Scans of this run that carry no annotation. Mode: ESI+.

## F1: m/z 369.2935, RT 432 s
279.241 3.1
369.296 100.0

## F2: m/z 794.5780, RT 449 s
146.981 39.8
184.075 100.0
185.074 9.0
599.493 6.4
606.546 5.9
611.510 10.4
613.450 6.3
723.504 6.3
735.505 8.1
737.491 8.4
749.498 9.0
756.542 8.6
780.523 6.6
781.522 8.3
782.575 7.2
783.581 8.2
792.506 10.4
792.588 6.3

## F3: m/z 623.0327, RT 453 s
269.936 8.2
274.935 6.6
287.935 9.1
290.926 7.8
311.942 7.1
331.942 11.1
351.961 15.6
353.952 6.9
373.962 9.4
393.971 20.2
413.973 11.7
415.970 22.0
455.984 18.6
475.990 24.7
477.989 48.7
540.005 100.0
558.017 33.3
623.031 98.6

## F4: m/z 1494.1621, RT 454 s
184.073 100.0
185.078 7.6
734.521 23.4
734.566 31.5
735.571 18.6
736.540 6.9
736.578 6.9
756.507 11.8
756.564 9.7
758.578 14.5
759.583 10.2
760.579 32.4
761.595 14.4
782.502 13.4
782.572 37.7
783.566 13.6
784.597 7.6
851.562 7.9

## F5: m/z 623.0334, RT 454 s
204.973 7.7
269.939 6.1
311.944 9.0
331.954 16.7
351.959 11.2
371.964 7.8
393.970 23.8
395.960 9.3
413.977 14.6
415.970 10.5
455.969 16.2
457.975 8.7
475.989 19.0
477.989 37.2
540.005 100.0
541.007 13.8
558.018 37.4
623.030 85.3

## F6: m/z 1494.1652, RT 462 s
184.007 5.5
184.073 100.0
734.441 5.7
734.575 36.2
735.572 14.9
757.571 6.1
759.592 6.3
760.573 23.4
761.506 5.0
761.574 12.9
762.595 5.4
774.598 5.2
780.577 6.8
782.563 16.5
783.571 9.9
812.555 4.8
1492.173 5.5
1494.149 12.7

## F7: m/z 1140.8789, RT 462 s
146.980 25.6
184.074 54.1
599.446 7.3
599.503 14.5
600.502 15.0
722.468 7.7
723.493 32.6
724.485 22.2
756.556 17.5
757.553 16.4
760.557 10.5
761.584 7.8
780.570 14.9
781.552 10.5
782.473 15.6
782.561 100.0
783.563 55.3
784.579 9.8

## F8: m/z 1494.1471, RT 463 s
184.075 100.0
723.489 7.3
734.576 25.4
735.565 16.2
756.565 13.8
758.568 10.5
760.591 24.2
761.566 14.7
761.604 16.7
762.536 6.6
780.552 7.1
782.458 7.7
782.567 32.1
783.544 9.7
783.581 10.1
806.595 7.0
1492.110 7.6
1494.154 26.6

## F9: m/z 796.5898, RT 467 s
146.982 12.7
184.072 100.0
185.080 6.7
599.501 8.0
600.496 5.7
625.490 4.0
626.549 4.3
723.426 4.8
723.496 4.7
724.499 4.9
749.519 5.5
780.547 14.1
781.567 4.6
782.560 17.3
783.540 7.2
784.566 5.9
794.538 4.6

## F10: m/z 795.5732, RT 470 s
146.981 37.6
184.072 100.0
185.076 6.9
577.518 4.8
599.497 6.0
600.502 4.8
625.512 8.8
626.518 8.0
723.489 14.8
735.505 4.7
749.506 7.4
780.552 7.4
782.557 19.9
783.569 15.7
784.579 5.3
786.594 6.7

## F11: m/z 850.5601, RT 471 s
146.958 12.3
146.981 91.0
184.075 25.3
577.519 16.9
578.529 8.4
597.509 10.8
599.501 29.5
600.502 19.1
721.468 15.8
723.489 30.7
724.491 27.0
725.430 9.0
780.561 16.4
781.532 8.9
782.569 100.0
783.451 9.2
783.575 39.2
784.563 13.4

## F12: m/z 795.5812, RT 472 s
146.981 28.6
184.072 100.0
185.071 6.0
577.527 7.5
578.511 5.3
599.498 9.2
625.518 13.2
721.465 6.0
723.493 16.6
735.485 5.0
749.521 14.7
750.511 4.8
780.549 10.5
781.536 6.1
782.534 20.9
782.571 29.5
783.574 19.0
786.614 5.1

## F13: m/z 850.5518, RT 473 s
146.982 100.0
184.073 26.6
185.083 8.1
577.506 33.4
578.511 11.8
597.477 22.1
599.499 45.2
600.468 12.7
600.515 10.3
721.480 13.4
723.488 50.6
724.483 16.1
756.558 8.4
780.549 13.3
781.569 23.5
782.568 97.1
783.553 38.6
784.576 14.8

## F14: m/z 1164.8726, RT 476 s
184.073 63.9
723.483 16.7
734.569 9.6
756.552 16.9
757.558 14.3
760.584 32.1
761.555 12.8
761.595 13.7
780.507 14.1
780.556 24.2
781.565 10.3
782.421 9.8
782.568 100.0
783.567 44.0
784.579 18.0
786.596 11.9
808.584 46.6
809.585 28.4

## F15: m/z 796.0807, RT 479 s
146.981 29.4
184.072 100.0
185.070 7.5
603.541 5.2
625.518 13.0
723.497 12.6
749.511 13.0
750.516 6.6
780.548 6.2
782.566 25.8
783.569 11.8
784.572 4.3
786.568 5.7
786.615 8.4
787.617 4.3

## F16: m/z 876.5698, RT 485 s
146.984 67.0
164.992 9.8
184.070 7.4
603.536 13.9
604.533 6.7
625.431 13.0
625.520 53.8
626.513 17.1
627.526 11.2
749.511 49.3
750.520 23.6
751.509 8.2
806.580 7.0
808.423 7.9
808.496 18.7
808.582 100.0
809.586 38.6
810.598 18.6

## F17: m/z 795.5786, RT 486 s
146.982 15.8
184.074 100.0
185.076 4.2
599.493 5.9
613.470 5.8
625.512 10.9
626.523 4.5
721.474 5.5
723.500 10.0
724.487 6.0
737.468 8.8
749.516 13.8
780.542 4.2
782.573 22.8
783.531 4.1
783.576 8.8
786.589 10.0
787.606 7.0

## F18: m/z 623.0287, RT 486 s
274.929 9.0
289.938 5.8
331.939 10.5
351.963 11.2
352.945 9.8
393.914 7.1
393.970 22.8
413.940 8.0
413.992 14.5
415.966 13.5
455.987 17.1
475.994 18.1
477.935 5.8
477.988 41.1
540.006 100.0
541.004 9.6
558.015 26.5
623.026 66.5

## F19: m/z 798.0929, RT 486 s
146.982 20.3
184.072 100.0
599.501 4.0
613.475 4.5
625.517 8.4
723.504 6.1
737.455 6.4
749.511 12.3
750.515 4.6
782.573 18.2
783.575 8.0
786.559 4.2
786.607 8.9
787.615 7.3
796.544 6.0

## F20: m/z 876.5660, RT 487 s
146.944 4.8
146.982 82.8
184.073 13.5
465.244 8.0
603.518 17.4
604.520 5.6
604.554 5.6
625.516 49.3
626.449 6.8
626.512 20.1
627.533 5.1
749.505 63.2
750.518 25.0
751.485 8.6
808.365 5.0
808.585 100.0
809.578 31.0
810.574 14.3

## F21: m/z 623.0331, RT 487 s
289.943 13.5
331.952 16.1
351.958 6.3
353.950 8.1
393.974 20.9
413.976 14.0
414.959 5.3
415.967 19.5
455.987 19.7
475.991 21.8
477.992 36.0
478.986 7.4
519.999 5.1
540.006 100.0
541.003 17.1
558.005 23.2
559.018 5.8
623.027 74.6

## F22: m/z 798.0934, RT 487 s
146.979 16.8
184.072 100.0
185.074 6.4
599.500 7.4
625.521 11.2
723.494 5.7
737.473 4.5
749.514 12.8
750.509 6.6
782.564 16.2
783.571 7.4
786.596 10.3
787.600 4.6
796.543 5.8

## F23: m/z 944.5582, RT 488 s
146.983 39.8
184.071 10.5
226.956 10.4
603.520 10.5
604.534 14.8
625.516 42.4
626.522 24.5
749.506 58.0
750.494 20.7
782.556 8.9
783.579 7.0
806.477 6.2
806.576 6.4
808.434 13.3
808.590 100.0
809.582 68.3
810.544 7.0
810.600 24.9

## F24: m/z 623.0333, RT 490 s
247.925 7.8
289.940 16.7
290.920 8.0
331.959 12.4
333.949 8.7
351.966 14.5
393.966 20.7
411.958 6.7
413.974 16.9
415.977 14.8
455.992 17.5
457.990 7.9
475.991 16.1
477.982 32.3
540.010 100.0
541.003 23.0
558.018 35.8
623.032 93.2

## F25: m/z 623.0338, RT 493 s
245.939 6.3
269.935 5.7
287.941 7.1
289.945 9.5
331.948 12.8
371.967 7.2
393.969 16.2
395.963 6.2
413.970 11.7
415.967 13.7
455.987 19.6
475.993 33.0
477.991 24.5
540.002 100.0
540.979 7.3
541.010 9.7
558.012 31.1
623.030 62.3

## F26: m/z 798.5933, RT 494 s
146.982 15.8
184.072 100.0
185.073 7.6
599.498 5.1
625.509 7.9
626.515 4.6
723.488 6.0
724.487 6.6
749.510 10.2
750.514 7.2
782.564 14.2
783.569 6.3
786.601 12.6

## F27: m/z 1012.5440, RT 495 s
146.983 28.9
184.073 9.8
404.913 5.2
625.401 7.1
625.486 7.3
625.528 20.7
749.344 5.3
749.511 30.5
750.512 14.2
782.558 9.6
783.562 7.2
808.364 10.1
808.576 100.0
809.465 6.6
809.590 46.5
810.597 20.0
876.565 5.5
877.446 5.5

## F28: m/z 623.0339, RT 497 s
289.948 7.5
291.918 6.8
331.955 16.5
351.958 10.8
393.967 20.1
413.966 13.5
415.967 28.3
455.987 27.5
457.999 7.5
475.926 7.3
475.998 19.6
477.992 31.5
496.010 7.0
539.911 10.0
540.006 80.2
541.003 15.0
558.019 36.2
623.031 100.0

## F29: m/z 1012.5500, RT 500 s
146.981 34.7
603.543 9.1
625.512 24.8
626.521 8.7
749.376 5.2
749.512 30.6
750.517 13.8
751.538 12.0
782.553 4.9
783.607 6.2
808.413 5.5
808.584 100.0
809.489 10.3
809.591 52.6
810.603 13.8
811.616 5.9
876.506 5.7
876.585 7.1

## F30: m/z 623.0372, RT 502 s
269.932 12.3
287.951 9.0
290.918 9.9
331.953 18.5
351.971 8.7
373.948 10.3
393.968 19.1
413.926 8.9
413.978 14.4
415.976 12.3
455.991 23.3
475.994 34.2
477.983 47.4
478.963 9.2
540.001 90.2
541.003 13.7
558.010 37.0
623.033 100.0

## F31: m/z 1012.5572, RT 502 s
146.983 36.8
164.988 5.6
336.925 5.2
603.523 4.9
604.543 12.7
625.517 20.5
749.433 8.2
749.509 31.0
750.516 15.6
782.574 7.8
808.434 12.1
808.580 100.0
809.440 5.2
809.483 8.3
809.584 56.9
810.540 5.4
810.613 21.4
876.575 7.3

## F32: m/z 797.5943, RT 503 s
146.981 21.0
184.073 100.0
625.508 7.1
723.493 5.9
749.515 10.0
750.516 5.9
782.565 11.2
783.571 6.0
786.604 8.3
787.614 4.1

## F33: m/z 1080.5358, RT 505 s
146.985 24.7
184.075 6.1
577.485 8.1
625.503 15.7
724.495 5.8
749.514 29.4
750.468 6.1
750.523 27.7
780.560 13.1
782.585 11.9
808.450 14.0
808.542 46.6
808.584 100.0
809.576 58.4
810.552 6.8
810.606 14.1
876.579 7.8
877.601 7.8

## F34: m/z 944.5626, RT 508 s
146.982 61.3
200.957 4.6
325.012 4.1
465.243 4.8
603.517 14.4
605.521 4.4
625.523 50.0
626.520 26.6
627.538 4.4
749.506 48.9
750.514 21.6
751.513 4.2
808.314 4.6
808.440 10.4
808.581 100.0
809.590 53.9
810.606 13.0
811.588 5.4

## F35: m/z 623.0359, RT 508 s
204.971 9.8
226.942 11.8
269.943 9.6
289.931 9.5
311.945 10.0
331.952 25.5
373.964 9.4
393.963 17.4
413.972 11.5
415.935 12.7
415.972 18.6
455.995 27.0
475.989 20.2
477.988 36.6
540.005 100.0
541.014 16.3
558.019 33.9
623.032 97.1

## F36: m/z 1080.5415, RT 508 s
146.979 16.8
148.996 5.1
184.068 6.8
305.985 6.2
603.535 8.4
625.521 10.3
626.512 5.4
749.455 12.8
749.504 22.2
750.512 9.1
783.558 8.6
807.554 5.6
808.313 5.8
808.488 18.6
808.582 100.0
809.587 52.2
810.578 15.6
876.553 11.0

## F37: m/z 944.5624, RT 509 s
146.982 57.0
184.076 4.8
200.961 4.7
465.235 4.8
603.472 8.1
603.535 19.6
604.532 7.0
625.515 49.5
626.520 14.4
749.515 45.7
750.518 20.0
780.571 6.2
782.580 5.9
808.403 4.9
808.588 100.0
809.591 45.3
810.578 12.0
811.616 5.1

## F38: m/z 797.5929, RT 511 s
146.981 18.7
184.073 100.0
185.077 8.6
599.499 4.2
625.515 7.5
749.510 12.9
750.519 7.6
782.562 10.3
786.598 14.6
787.599 7.1

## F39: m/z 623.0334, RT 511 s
125.995 10.7
274.935 7.4
287.947 7.2
331.950 18.0
393.968 21.1
413.977 14.7
415.959 8.7
415.980 7.5
455.962 13.0
455.987 14.2
457.986 13.8
475.996 21.3
477.928 8.6
477.976 33.5
540.011 76.7
541.019 10.0
558.015 29.3
623.033 100.0

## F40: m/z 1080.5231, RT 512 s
146.979 14.6
184.078 7.8
603.546 8.7
605.537 6.0
625.536 17.9
749.429 6.8
749.499 24.3
750.443 6.4
750.518 12.5
756.529 5.9
780.541 5.6
808.401 9.0
808.448 13.9
808.584 100.0
809.478 6.0
809.584 49.3
810.609 23.1
876.549 5.9

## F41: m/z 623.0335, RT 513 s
291.916 6.4
331.936 9.0
351.963 16.0
353.952 8.4
393.971 25.7
395.963 6.9
413.974 7.5
415.980 16.2
455.987 18.1
475.999 24.4
477.983 38.6
478.928 6.6
479.004 6.8
494.017 7.7
540.003 100.0
541.005 15.4
558.022 32.6
623.034 65.5

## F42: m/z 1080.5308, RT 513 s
146.984 13.1
184.069 9.7
226.017 4.7
625.516 13.3
626.505 6.8
748.567 5.0
749.439 5.8
749.508 22.6
750.523 10.0
782.569 5.0
808.282 4.3
808.420 9.4
808.589 100.0
809.489 6.5
809.590 35.3
810.567 9.4
876.525 7.5
876.578 8.1

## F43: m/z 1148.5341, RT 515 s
146.975 7.5
184.072 19.2
226.944 5.7
625.513 6.3
749.501 17.8
750.428 5.4
751.502 7.0
782.581 14.1
786.590 5.9
806.569 5.4
807.625 7.5
808.455 9.8
808.586 100.0
809.586 51.7
810.590 13.7
811.592 10.2
876.572 10.3
877.587 7.5

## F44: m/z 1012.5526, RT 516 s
146.980 24.4
336.916 6.2
604.539 5.9
625.512 25.8
626.519 16.2
748.557 5.8
749.476 23.8
749.515 35.8
750.510 21.4
782.576 8.8
806.550 7.1
808.437 12.4
808.589 100.0
809.489 10.2
809.582 63.8
810.598 12.3
811.580 6.6
876.569 9.0

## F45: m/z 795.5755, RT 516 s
146.982 17.7
184.072 100.0
185.079 8.2
604.537 4.2
625.523 9.3
626.512 7.5
723.493 8.0
749.513 15.4
750.515 6.1
780.552 5.3
782.569 18.8
783.565 8.1
786.595 14.8
787.606 8.6

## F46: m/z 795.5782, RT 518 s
146.982 18.4
184.073 100.0
185.076 7.4
625.519 11.7
626.529 5.0
723.490 6.2
749.509 14.5
780.554 5.3
782.566 11.3
783.570 7.3
786.592 10.8
787.605 5.6

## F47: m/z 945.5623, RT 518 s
146.981 60.7
603.540 24.2
604.548 8.3
625.514 54.3
626.521 24.6
627.515 7.0
749.398 7.0
749.510 48.3
750.515 23.5
782.563 6.5
806.559 6.1
808.589 100.0
809.585 51.8
810.578 17.8
811.601 6.0
940.603 7.7
941.611 30.3
942.581 12.5

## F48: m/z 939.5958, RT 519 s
146.982 10.9
184.075 5.7
200.956 2.7
270.984 2.8
411.179 2.4
603.532 2.2
625.513 8.5
749.509 9.4
750.530 5.6
806.543 2.5
808.584 17.4
809.595 4.8
810.583 2.9
935.730 3.3
937.585 4.9
937.708 2.6
937.779 2.5
939.598 100.0

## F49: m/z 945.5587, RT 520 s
146.978 42.3
164.998 6.8
336.927 5.1
603.543 16.7
625.359 4.9
625.424 7.2
625.523 41.9
626.522 16.0
627.513 9.6
749.407 4.7
749.506 43.4
750.498 17.4
782.577 6.0
808.583 100.0
809.590 42.0
810.546 7.9
810.621 8.5
941.600 11.6

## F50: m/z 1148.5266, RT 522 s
146.981 11.5
184.073 23.1
625.496 7.7
702.875 5.5
749.462 9.8
749.517 24.2
750.521 10.0
780.531 7.8
782.534 15.5
782.568 15.7
808.348 6.5
808.466 11.4
808.578 100.0
809.570 48.6
810.526 8.9
810.596 26.7
811.590 6.1
876.562 21.0

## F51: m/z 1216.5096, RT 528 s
184.073 8.9
226.931 10.6
320.259 6.3
723.497 7.5
749.496 14.3
750.524 14.0
780.518 8.2
781.564 6.4
782.578 20.8
783.582 10.6
807.629 7.4
808.589 100.0
809.495 15.4
809.575 45.8
810.595 23.4
811.621 7.5
850.586 7.5
876.550 14.6

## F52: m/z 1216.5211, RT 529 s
184.072 9.5
226.952 16.8
336.933 7.9
625.526 8.7
749.492 10.5
750.546 6.6
782.574 9.7
782.618 7.8
783.604 8.3
808.423 8.3
808.502 16.7
808.576 100.0
809.508 10.9
809.594 42.9
810.576 13.3
876.581 16.2
877.568 9.5
944.494 6.9

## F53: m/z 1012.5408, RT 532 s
146.981 22.9
200.948 7.9
216.923 7.6
226.955 7.1
625.503 21.7
626.398 4.9
626.521 16.0
627.505 5.3
749.389 5.4
749.511 29.2
750.506 21.0
808.425 8.7
808.481 13.0
808.588 100.0
809.571 44.1
810.563 14.6
811.513 5.2
876.553 5.7

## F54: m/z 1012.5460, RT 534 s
146.982 39.1
164.978 5.5
200.953 8.9
226.942 4.7
336.924 6.8
625.479 8.1
625.519 21.2
626.521 6.7
749.424 7.1
749.514 26.5
750.495 16.0
751.534 6.1
806.586 5.9
808.411 4.4
808.582 100.0
809.589 49.2
810.587 7.6
876.557 9.0

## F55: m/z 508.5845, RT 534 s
237.018 46.1
284.325 100.0
346.781 53.9

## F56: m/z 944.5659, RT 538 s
146.982 67.9
200.954 12.2
226.952 15.1
336.930 9.9
368.884 7.2
404.918 7.4
603.531 19.1
625.463 12.5
625.514 48.9
626.528 12.9
749.511 50.6
750.515 23.3
807.573 7.2
808.398 6.8
808.572 100.0
809.595 57.6
810.521 7.7
810.590 15.1

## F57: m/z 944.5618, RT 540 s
146.981 64.1
200.953 25.2
226.949 14.9
430.918 7.0
472.905 7.6
603.533 19.0
604.537 9.9
623.485 8.5
625.519 41.4
626.532 26.2
627.526 11.2
749.516 48.7
750.513 20.6
806.584 7.1
808.582 100.0
809.497 10.5
809.573 32.5
810.586 19.7

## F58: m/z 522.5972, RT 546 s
135.001 46.3
184.880 62.7
225.028 46.3
226.950 47.5
268.304 100.0
270.295 92.1
270.327 46.9
271.310 43.0
296.331 64.4
298.306 61.6
298.352 47.5

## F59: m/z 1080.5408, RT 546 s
146.978 18.8
216.920 9.3
226.951 42.7
294.942 6.3
336.923 8.3
625.502 9.8
626.503 9.6
749.502 21.0
750.522 18.9
806.560 5.8
808.584 100.0
809.457 6.6
809.591 40.8
810.583 12.0
811.613 7.5
876.493 8.4
876.597 6.9
877.566 5.6

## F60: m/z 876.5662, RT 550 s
135.006 9.7
146.983 83.6
164.997 7.1
200.951 16.8
226.951 14.1
270.978 9.5
404.913 8.1
603.461 8.8
603.532 10.8
625.516 55.8
626.518 24.4
627.503 7.4
749.507 47.9
750.498 22.3
751.512 8.6
808.578 100.0
809.578 62.5
810.587 11.2

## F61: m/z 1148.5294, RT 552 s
158.965 18.7
226.948 23.3
336.902 8.9
362.918 7.3
436.892 7.1
498.892 8.3
608.846 10.5
625.480 9.5
625.513 12.7
650.843 7.3
749.509 12.6
808.477 7.6
808.581 100.0
809.543 26.0
809.587 47.2
811.587 9.7
876.578 16.5
877.580 12.6

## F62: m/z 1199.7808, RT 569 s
200.957 1.6
216.924 1.7
226.948 1.4
420.861 1.3
472.918 1.7
625.566 1.3
675.354 1.4
731.291 1.7
808.572 2.6
808.623 1.9
809.561 1.5
809.624 1.4
1184.308 1.4
1185.477 1.3
1197.312 1.3
1197.692 4.1
1197.762 7.4
1199.790 100.0

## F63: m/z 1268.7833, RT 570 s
430.939 6.5
746.888 5.2
808.577 7.5
876.587 7.8
1199.554 7.5
1199.777 100.0
1200.616 6.8
1200.794 73.3
1201.577 6.9
1201.630 7.8
1201.795 44.1
1202.691 7.7
1202.748 9.2

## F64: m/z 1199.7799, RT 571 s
200.945 2.3
216.917 2.7
226.950 3.5
404.935 1.6
420.877 1.5
530.853 2.6
591.900 1.5
652.907 1.6
749.522 1.6
808.593 5.3
810.582 2.5
921.605 1.5
928.724 1.9
1197.756 3.4
1199.779 100.0

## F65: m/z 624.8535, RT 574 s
158.963 27.7
200.950 11.7
216.923 32.6
218.878 4.5
218.923 9.6
219.003 4.1
226.951 45.8
331.950 5.0
393.972 8.0
455.990 11.1
458.014 5.0
475.993 6.3
477.991 13.3
539.945 6.4
540.005 15.3
558.012 11.9
622.030 100.0
623.037 27.8

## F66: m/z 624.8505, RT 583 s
158.964 24.1
200.947 10.3
216.921 29.0
218.918 13.4
226.952 32.7
393.955 5.7
455.992 6.6
475.977 7.8
477.984 13.3
540.012 11.8
541.036 6.0
542.008 6.0
558.037 7.1
621.803 5.8
621.936 12.8
622.026 100.0
623.013 13.6
623.034 15.1

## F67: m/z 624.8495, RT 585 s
158.963 30.0
200.951 10.2
216.922 68.7
218.922 27.6
226.955 49.9
331.960 6.5
340.339 5.6
373.957 5.5
455.992 5.6
457.002 8.4
476.001 7.0
477.988 16.4
539.994 21.4
542.000 6.3
621.856 7.0
622.026 100.0
622.966 7.4
623.033 31.7

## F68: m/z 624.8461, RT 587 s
134.993 8.4
158.936 6.6
158.964 41.5
200.949 23.7
216.922 58.3
218.920 16.1
226.912 7.7
226.949 63.5
331.940 11.7
352.886 6.6
352.934 6.6
455.979 9.8
475.999 7.9
540.008 18.1
558.032 6.8
559.018 7.2
622.022 100.0
623.027 31.2

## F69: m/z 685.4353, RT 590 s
685.435 100.0

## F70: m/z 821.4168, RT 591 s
226.950 5.5
685.434 100.0
686.441 46.9
687.433 11.7

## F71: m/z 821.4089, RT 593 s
216.922 6.4
226.951 16.1
685.436 100.0
686.336 6.5
686.435 33.5
687.447 9.0

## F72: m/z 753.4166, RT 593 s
146.983 4.3
158.959 5.7
200.954 6.4
206.898 4.7
216.922 19.2
218.922 7.1
226.951 29.3
685.303 4.1
685.432 100.0
686.445 40.2
687.340 4.0
687.414 10.7

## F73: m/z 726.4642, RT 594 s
685.433 100.0
686.438 45.0
687.443 10.5

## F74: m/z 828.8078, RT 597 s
158.961 19.5
166.096 9.4
167.080 7.1
200.951 6.7
216.922 58.1
218.921 19.1
226.950 100.0
227.959 7.0
270.900 7.0
284.911 7.0
294.938 12.1
336.922 6.4
352.889 28.7
354.884 6.9
362.926 17.0
420.873 19.8
420.920 8.8
472.899 6.2

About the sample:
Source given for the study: animalia
Instrument: maXis
Preparation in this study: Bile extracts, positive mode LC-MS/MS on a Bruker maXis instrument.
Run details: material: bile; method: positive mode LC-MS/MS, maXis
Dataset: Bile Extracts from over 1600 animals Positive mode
